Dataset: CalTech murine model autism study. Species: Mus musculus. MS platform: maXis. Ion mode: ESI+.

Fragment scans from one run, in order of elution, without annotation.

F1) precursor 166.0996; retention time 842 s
{mass:166.099; int:999 | mass:148.093; int:133 | mass:125.110; int:45 | mass:125.083; int:135 | mass:124.090; int:165 | mass:80.947; int:159}

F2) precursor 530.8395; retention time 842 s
{mass:528.946; int:126 | mass:392.876; int:144 | mass:376.077; int:126 | mass:226.951; int:999 | mass:190.021; int:266 | mass:158.964; int:273 | mass:157.089; int:123 | mass:135.000; int:158 | mass:90.976; int:238 | mass:80.946; int:189}

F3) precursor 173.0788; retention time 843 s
{mass:173.077; int:999 | mass:151.938; int:39 | mass:130.063; int:95 | mass:87.092; int:145}

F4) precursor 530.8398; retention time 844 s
{mass:362.923; int:168 | mass:249.964; int:79 | mass:227.961; int:130 | mass:226.952; int:999 | mass:176.961; int:90 | mass:158.965; int:368 | mass:107.963; int:76 | mass:90.977; int:198 | mass:82.945; int:130 | mass:80.950; int:130}

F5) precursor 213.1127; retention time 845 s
{mass:213.114; int:999 | mass:173.983; int:43 | mass:172.074; int:64 | mass:171.094; int:93 | mass:169.077; int:67 | mass:159.107; int:72 | mass:153.104; int:170 | mass:130.089; int:133 | mass:100.973; int:91}

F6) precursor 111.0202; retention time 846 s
{mass:109.019; int:159 | mass:106.016; int:185 | mass:100.012; int:152 | mass:97.011; int:999 | mass:88.008; int:337 | mass:83.059; int:165}

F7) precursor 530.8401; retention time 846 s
{mass:453.022; int:65 | mass:394.885; int:63 | mass:362.925; int:107 | mass:336.942; int:72 | mass:276.962; int:67 | mass:226.950; int:999 | mass:216.923; int:70 | mass:191.899; int:65 | mass:158.966; int:133 | mass:90.981; int:98}

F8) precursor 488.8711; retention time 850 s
{mass:487.331; int:523 | mass:486.360; int:225 | mass:420.900; int:178 | mass:354.895; int:203 | mass:352.902; int:360 | mass:226.951; int:999 | mass:218.922; int:269 | mass:216.925; int:425 | mass:158.964; int:214 | mass:148.939; int:247}

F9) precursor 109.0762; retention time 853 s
{mass:109.077; int:999 | mass:109.051; int:55 | mass:108.082; int:320 | mass:108.064; int:124}

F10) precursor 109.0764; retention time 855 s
{mass:109.076; int:999 | mass:108.897; int:47 | mass:108.081; int:296 | mass:108.059; int:266}

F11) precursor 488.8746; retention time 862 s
{mass:487.323; int:626 | mass:486.280; int:186 | mass:352.899; int:383 | mass:352.810; int:190 | mass:288.947; int:186 | mass:226.951; int:999 | mass:218.920; int:234 | mass:216.925; int:748 | mass:184.890; int:254 | mass:90.977; int:284}

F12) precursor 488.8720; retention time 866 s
{mass:487.329; int:671 | mass:486.342; int:244 | mass:354.889; int:176 | mass:352.892; int:563 | mass:226.953; int:887 | mass:216.925; int:999 | mass:162.996; int:352 | mass:158.965; int:384 | mass:155.120; int:184 | mass:90.977; int:527}

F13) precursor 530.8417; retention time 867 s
{mass:528.231; int:90 | mass:486.969; int:72 | mass:362.923; int:179 | mass:294.942; int:90 | mass:226.949; int:999 | mass:216.925; int:70 | mass:188.947; int:59 | mass:163.001; int:63 | mass:158.965; int:256 | mass:90.977; int:260}

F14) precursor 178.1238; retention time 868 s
{mass:178.124; int:999 | mass:162.107; int:77 | mass:155.934; int:74 | mass:152.078; int:88 | mass:151.081; int:66 | mass:138.075; int:100 | mass:123.076; int:74 | mass:119.043; int:52}

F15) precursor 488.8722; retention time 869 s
{mass:487.328; int:501 | mass:486.342; int:199 | mass:352.899; int:518 | mass:294.941; int:195 | mass:226.950; int:999 | mass:218.917; int:299 | mass:216.922; int:979 | mass:191.974; int:163 | mass:158.964; int:438 | mass:90.979; int:227}

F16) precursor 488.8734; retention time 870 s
{mass:487.324; int:497 | mass:487.277; int:178 | mass:422.879; int:214 | mass:354.899; int:205 | mass:226.953; int:921 | mass:216.921; int:543 | mass:216.897; int:192 | mass:158.966; int:999 | mass:90.976; int:871 | mass:80.948; int:201}

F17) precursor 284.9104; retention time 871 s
{mass:263.892; int:169 | mass:261.898; int:202 | mass:222.896; int:131 | mass:218.917; int:183 | mass:216.922; int:999 | mass:210.881; int:197 | mass:158.968; int:197 | mass:90.976; int:624 | mass:82.947; int:155 | mass:80.948; int:877}

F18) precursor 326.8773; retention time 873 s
{mass:325.032; int:118 | mass:284.913; int:84 | mass:245.884; int:111 | mass:216.918; int:161 | mass:192.875; int:87 | mass:191.901; int:96 | mass:190.908; int:142 | mass:158.963; int:789 | mass:135.079; int:90 | mass:90.977; int:999}

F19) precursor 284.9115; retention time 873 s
{mass:261.899; int:107 | mass:240.876; int:100 | mass:233.894; int:183 | mass:220.825; int:97 | mass:216.923; int:999 | mass:210.932; int:111 | mass:192.872; int:200 | mass:90.979; int:93 | mass:82.943; int:186 | mass:80.948; int:333}

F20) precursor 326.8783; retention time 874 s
{mass:324.716; int:82 | mass:261.899; int:135 | mass:220.870; int:88 | mass:216.923; int:100 | mass:214.976; int:94 | mass:194.868; int:97 | mass:160.968; int:91 | mass:158.966; int:650 | mass:90.976; int:999 | mass:80.946; int:88}

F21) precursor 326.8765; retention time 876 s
{mass:287.072; int:101 | mass:219.153; int:87 | mass:216.921; int:145 | mass:208.841; int:90 | mass:190.900; int:90 | mass:176.975; int:98 | mass:158.965; int:898 | mass:132.952; int:127 | mass:90.976; int:999 | mass:90.952; int:119}

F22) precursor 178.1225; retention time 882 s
{mass:178.124; int:999 | mass:161.080; int:61 | mass:160.097; int:46 | mass:119.051; int:158 | mass:96.084; int:61 | mass:91.052; int:89}

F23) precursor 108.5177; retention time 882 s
{mass:98.014; int:999 | mass:97.010; int:274 | mass:95.011; int:258 | mass:92.948; int:97 | mass:88.004; int:250 | mass:87.005; int:403}

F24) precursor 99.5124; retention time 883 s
{mass:98.009; int:128 | mass:97.010; int:999 | mass:92.952; int:26 | mass:89.996; int:16 | mass:89.002; int:62 | mass:88.005; int:499 | mass:87.004; int:60 | mass:78.999; int:112 | mass:77.999; int:25 | mass:74.938; int:16}

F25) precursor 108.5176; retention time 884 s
{mass:98.949; int:130 | mass:98.013; int:999 | mass:97.879; int:162 | mass:97.010; int:199 | mass:96.009; int:176 | mass:95.030; int:148 | mass:88.004; int:148 | mass:86.008; int:125 | mass:83.999; int:190}

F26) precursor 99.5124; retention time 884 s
{mass:98.005; int:186 | mass:97.110; int:28 | mass:97.010; int:999 | mass:96.008; int:45 | mass:92.951; int:18 | mass:90.948; int:15 | mass:89.000; int:41 | mass:88.005; int:322 | mass:79.000; int:50 | mass:74.937; int:26}

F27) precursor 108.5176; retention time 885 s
{mass:106.016; int:136 | mass:98.013; int:999 | mass:97.942; int:84 | mass:97.011; int:170 | mass:96.008; int:89 | mass:95.132; int:89 | mass:89.006; int:81 | mass:87.003; int:79}

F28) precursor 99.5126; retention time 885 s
{mass:98.008; int:44 | mass:97.009; int:999 | mass:96.007; int:46 | mass:90.990; int:24 | mass:89.002; int:66 | mass:88.003; int:302 | mass:87.006; int:30 | mass:84.944; int:22 | mass:83.997; int:41 | mass:77.998; int:25}

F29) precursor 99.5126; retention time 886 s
{mass:98.007; int:115 | mass:97.010; int:999 | mass:96.010; int:67 | mass:93.002; int:25 | mass:92.949; int:29 | mass:89.004; int:65 | mass:88.005; int:580 | mass:87.004; int:105 | mass:78.000; int:37 | mass:74.938; int:36}

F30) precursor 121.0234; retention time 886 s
{mass:119.022; int:387 | mass:118.968; int:751 | mass:118.012; int:310 | mass:115.962; int:294 | mass:113.963; int:380 | mass:112.970; int:441 | mass:111.019; int:999 | mass:109.018; int:341 | mass:88.007; int:287 | mass:86.006; int:465}

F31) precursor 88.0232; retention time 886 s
{mass:86.009; int:999 | mass:84.004; int:354 | mass:83.993; int:446 | mass:78.999; int:768 | mass:77.001; int:492 | mass:74.940; int:753}

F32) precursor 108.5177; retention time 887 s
{mass:98.948; int:65 | mass:98.014; int:999 | mass:97.947; int:58 | mass:97.033; int:56 | mass:97.012; int:93 | mass:96.009; int:333 | mass:95.010; int:189 | mass:87.005; int:406 | mass:86.008; int:253 | mass:78.000; int:142}

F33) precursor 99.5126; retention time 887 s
{mass:98.008; int:205 | mass:97.009; int:999 | mass:96.009; int:291 | mass:92.948; int:40 | mass:90.947; int:33 | mass:89.001; int:61 | mass:88.004; int:510 | mass:87.004; int:433 | mass:78.999; int:132 | mass:77.998; int:42}

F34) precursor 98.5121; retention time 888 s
{mass:97.010; int:795 | mass:96.009; int:969 | mass:95.036; int:45 | mass:92.947; int:39 | mass:90.947; int:41 | mass:88.004; int:188 | mass:87.004; int:999 | mass:86.006; int:118 | mass:78.998; int:79 | mass:77.999; int:134}

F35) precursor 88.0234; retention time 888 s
{mass:88.022; int:112 | mass:86.006; int:999 | mass:85.981; int:72 | mass:81.997; int:157 | mass:78.001; int:287 | mass:77.024; int:184 | mass:77.001; int:125 | mass:74.937; int:85}

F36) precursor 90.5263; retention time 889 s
{mass:89.000; int:28 | mass:88.023; int:257 | mass:88.004; int:223 | mass:87.078; int:14 | mass:87.005; int:999 | mass:79.017; int:79 | mass:78.999; int:18 | mass:77.998; int:35}

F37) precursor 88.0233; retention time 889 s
{mass:88.024; int:157 | mass:86.118; int:84 | mass:86.056; int:129 | mass:86.006; int:999 | mass:82.994; int:135 | mass:80.995; int:157 | mass:77.999; int:297}

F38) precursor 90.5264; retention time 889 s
{mass:89.003; int:14 | mass:88.023; int:273 | mass:88.004; int:80 | mass:87.004; int:999 | mass:79.018; int:122 | mass:79.000; int:18 | mass:77.999; int:61}

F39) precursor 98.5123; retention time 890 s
{mass:97.010; int:95 | mass:96.009; int:799 | mass:95.978; int:16 | mass:95.011; int:72 | mass:90.896; int:15 | mass:88.007; int:20 | mass:87.004; int:999 | mass:86.007; int:72 | mass:82.995; int:18 | mass:77.999; int:95}

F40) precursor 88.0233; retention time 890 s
{mass:86.006; int:999 | mass:83.001; int:111 | mass:79.003; int:90 | mass:77.997; int:46 | mass:74.938; int:46}

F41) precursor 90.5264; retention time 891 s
{mass:88.023; int:197 | mass:88.005; int:36 | mass:87.004; int:999 | mass:79.019; int:100 | mass:77.999; int:59}

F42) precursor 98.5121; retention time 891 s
{mass:97.010; int:65 | mass:96.009; int:671 | mass:95.011; int:33 | mass:90.944; int:32 | mass:88.004; int:35 | mass:87.040; int:11 | mass:87.004; int:999 | mass:86.007; int:71 | mass:77.999; int:82}

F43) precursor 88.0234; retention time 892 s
{mass:86.007; int:999 | mass:85.008; int:166 | mass:78.001; int:83 | mass:77.002; int:122}

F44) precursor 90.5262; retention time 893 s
{mass:88.023; int:56 | mass:88.003; int:33 | mass:87.004; int:999 | mass:82.997; int:12 | mass:79.017; int:35 | mass:77.999; int:58}

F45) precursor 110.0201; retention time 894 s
{mass:110.020; int:34 | mass:108.018; int:41 | mass:105.016; int:52 | mass:99.948; int:34 | mass:99.013; int:360 | mass:98.015; int:49 | mass:96.009; int:639 | mass:87.004; int:999 | mass:86.006; int:65 | mass:77.999; int:125}

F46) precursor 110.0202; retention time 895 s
{mass:105.014; int:55 | mass:99.948; int:46 | mass:99.013; int:345 | mass:98.014; int:51 | mass:97.011; int:25 | mass:96.009; int:589 | mass:95.013; int:55 | mass:87.004; int:999 | mass:86.006; int:81 | mass:77.999; int:115}

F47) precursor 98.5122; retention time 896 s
{mass:97.009; int:22 | mass:96.010; int:838 | mass:95.012; int:38 | mass:90.949; int:40 | mass:90.008; int:12 | mass:87.004; int:999 | mass:86.006; int:59 | mass:82.996; int:30 | mass:78.000; int:75 | mass:77.001; int:16}

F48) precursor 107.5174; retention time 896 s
{mass:98.945; int:273 | mass:97.955; int:105 | mass:96.015; int:452 | mass:95.013; int:379 | mass:93.018; int:515 | mass:90.945; int:168 | mass:87.003; int:152 | mass:86.006; int:999 | mass:76.997; int:189}

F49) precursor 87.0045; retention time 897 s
{mass:87.005; int:999 | mass:84.961; int:125 | mass:77.999; int:84 | mass:75.974; int:15 | mass:74.938; int:17}

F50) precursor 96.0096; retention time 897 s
{mass:96.010; int:406 | mass:94.067; int:17 | mass:94.010; int:15 | mass:90.949; int:153 | mass:88.953; int:22 | mass:87.004; int:999 | mass:86.077; int:10 | mass:86.007; int:329 | mass:81.941; int:14 | mass:77.999; int:59}

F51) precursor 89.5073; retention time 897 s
{mass:88.005; int:27 | mass:87.005; int:999 | mass:86.007; int:82 | mass:79.021; int:15 | mass:77.999; int:88}

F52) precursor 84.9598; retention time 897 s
{mass:84.961; int:999 | mass:81.941; int:353 | mass:77.998; int:495}

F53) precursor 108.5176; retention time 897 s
{mass:105.015; int:26 | mass:99.948; int:107 | mass:97.010; int:20 | mass:96.010; int:488 | mass:95.011; int:23 | mass:90.948; int:61 | mass:87.004; int:999 | mass:86.007; int:79 | mass:82.998; int:14 | mass:78.000; int:125}

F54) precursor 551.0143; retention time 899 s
{mass:539.503; int:187 | mass:539.003; int:130 | mass:538.500; int:921 | mass:538.445; int:94 | mass:527.496; int:270 | mass:526.994; int:999 | mass:184.953; int:94 | mass:133.970; int:214 | mass:115.960; int:221 | mass:95.011; int:111}

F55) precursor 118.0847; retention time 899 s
{mass:118.086; int:999 | mass:116.069; int:179 | mass:113.965; int:866 | mass:112.955; int:243 | mass:108.013; int:220 | mass:106.943; int:257 | mass:102.942; int:229 | mass:99.948; int:229 | mass:94.945; int:243 | mass:74.940; int:192}

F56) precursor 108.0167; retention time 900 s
{mass:105.015; int:45 | mass:99.949; int:138 | mass:99.015; int:60 | mass:98.015; int:26 | mass:96.010; int:485 | mass:95.012; int:79 | mass:90.947; int:75 | mass:87.005; int:999 | mass:86.007; int:188 | mass:78.000; int:92}

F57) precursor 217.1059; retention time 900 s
{mass:217.107; int:999 | mass:215.084; int:171 | mass:213.943; int:130 | mass:196.960; int:483 | mass:177.010; int:158 | mass:151.937; int:386 | mass:134.925; int:122 | mass:133.930; int:219 | mass:128.949; int:126 | mass:91.949; int:130}

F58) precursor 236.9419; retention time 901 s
{mass:231.935; int:333 | mass:213.925; int:999 | mass:207.051; int:177 | mass:196.965; int:202 | mass:195.911; int:404 | mass:185.928; int:444 | mass:168.924; int:252 | mass:167.924; int:222 | mass:151.962; int:293 | mass:131.953; int:182}

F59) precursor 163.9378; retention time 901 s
{mass:160.089; int:99 | mass:155.974; int:77 | mass:143.999; int:90 | mass:124.086; int:77 | mass:119.992; int:160 | mass:116.995; int:83 | mass:114.949; int:83 | mass:102.972; int:176 | mass:84.960; int:999 | mass:77.036; int:93}

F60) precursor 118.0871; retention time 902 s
{mass:118.087; int:999 | mass:116.010; int:105 | mass:115.965; int:146 | mass:115.005; int:97 | mass:113.963; int:152 | mass:99.956; int:89 | mass:99.011; int:107 | mass:90.948; int:112 | mass:89.962; int:112 | mass:89.105; int:120}

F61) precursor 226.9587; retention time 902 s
{mass:204.970; int:408 | mass:186.957; int:999 | mass:181.951; int:840 | mass:163.940; int:651 | mass:161.970; int:248 | mass:145.932; int:415 | mass:128.952; int:227 | mass:117.979; int:234 | mass:117.935; int:201 | mass:114.969; int:212}
